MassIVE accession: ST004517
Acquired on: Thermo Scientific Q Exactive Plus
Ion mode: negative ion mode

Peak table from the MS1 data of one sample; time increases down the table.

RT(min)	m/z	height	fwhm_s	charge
4.73	221.1033	8.5e4	4	1
4.75	517.1565	1.3e5	3	1
4.75	315.0659	1.5e5	3	1
4.75	275.0233	1.5e5	26	-
4.76	293.1146	6.2e5	4	1
4.76	232.0828	1.6e5	3	1
4.77	222.0773	8.0e5	4	1
4.77	451.1391	5.6e5	5	1
4.77	279.0988	2.7e5	4	1
4.78	89.0245	8.0e5	4	-
4.78	373.1729	6.3e5	4	1
4.78	436.1686	2.8e5	4	1
4.79	342.1671	1.5e5	4	1
4.79	247.1089	1.4e5	4	1
4.79	423.1774	9.0e4	6	1
4.80	391.2088	9.2e4	9	1
4.81	450.1454	1.6e5	3	-
4.81	297.0664	9.4e4	3	-
4.81	514.2157	9.0e4	6	1
4.83	229.1559	4.1e5	4	1
4.83	591.2493	3.5e5	4	1
4.85	446.1795	1.1e5	3	1
4.86	373.1075	1.1e5	3	1
4.87	241.0720	7.8e5	4	1
4.87	232.1192	5.4e5	3	1
4.87	189.0770	2.0e5	3	1
4.87	295.1148	1.2e5	4	-
4.88	227.1039	4.3e5	5	1
4.89	188.0354	4.0e5	4	1
4.89	144.0455	1.1e5	4	-
4.90	176.0354	2.8e5	4	1
4.92	344.1463	5.1e5	3	1
4.92	163.0435	1.3e5	4	1
4.92	245.1508	1.2e5	5	1
4.92	407.1421	8.6e4	4	1
4.93	216.0878	3.1e5	3	1
4.93	473.2487	1.7e5	28	-
4.95	630.3468	2.7e5	7	1
4.95	443.1922	2.1e5	3	1
4.96	472.2452	6.2e5	28	-
4.96	448.1097	2.8e5	3	1
4.96	385.1141	2.0e5	3	1
4.96	535.2411	1.6e5	33	1
4.96	312.1091	1.2e5	3	1
4.96	325.0073	8.5e4	3	-
4.97	622.1963	2.3e5	3	1
4.97	303.0623	9.3e4	4	1
4.98	270.0808	1.5e5	3	-
5.00	357.0832	1.2e5	4	1
5.01	293.1008	1.8e5	3	1
5.02	225.0771	8.2e5	3	1
5.02	288.0727	1.1e5	3	1
5.02	266.1036	8.8e4	5	1
5.03	261.0076	5.5e5	4	1
5.03	418.0993	1.5e5	3	1
5.04	355.1038	9.5e4	4	-
5.06	1068.4264	1.4e5	3	2
5.06	252.0879	1.1e5	4	1
5.07	175.0612	7.9e5	4	1
5.07	661.2071	1.6e5	4	1
5.07	311.1361	8.5e4	3	-
5.08	405.2243	1.2e5	21	1
5.08	323.1250	8.5e4	4	1
5.09	403.1723	9.1e4	8	1
5.10	138.0560	2.6e5	4	1
5.10	245.0602	1.6e5	4	1
5.10	341.1467	9.7e4	4	1
5.13	93.0345	4.8e5	4	1
5.13	305.0337	4.1e5	3	1
5.13	161.0819	4.0e5	6	-
5.13	153.0193	3.8e5	3	-
5.13	192.0667	9.7e4	4	-
5.14	263.1402	1.4e5	5	1
5.15	284.1253	3.5e5	4	1
5.15	241.0178	1.7e5	3	1
5.15	369.1778	1.1e5	6	1
5.16	293.1146	9.4e5	3	1
5.16	153.0194	7.4e5	3	1
5.17	161.0820	5.5e5	3	-
5.17	235.0825	2.7e5	3	1
5.17	241.1084	2.4e5	3	1
5.17	293.1019	1.4e5	4	1
5.18	455.1672	1.5e5	4	1
5.18	257.1397	8.6e4	3	-
5.19	112.9856	6.4e5	159	-
5.20	211.0614	4.0e5	4	1
5.20	408.1415	1.0e5	3	1
5.21	293.1509	2.8e5	4	1
5.21	356.1466	2.6e5	4	1
5.22	303.0183	3.1e5	3	1
5.22	444.2100	8.5e4	3	1
5.23	161.0820	7.3e5	3	-
5.23	258.0444	2.2e5	3	1
5.24	309.1194	5.8e5	3	1
5.24	521.2033	8.6e4	4	1
5.25	165.0194	3.5e5	7	-
5.25	745.2835	1.2e5	3	1
5.25	569.2943	1.1e5	3	1
5.28	342.1671	1.1e5	16	1
5.29	243.1714	5.9e5	3	1
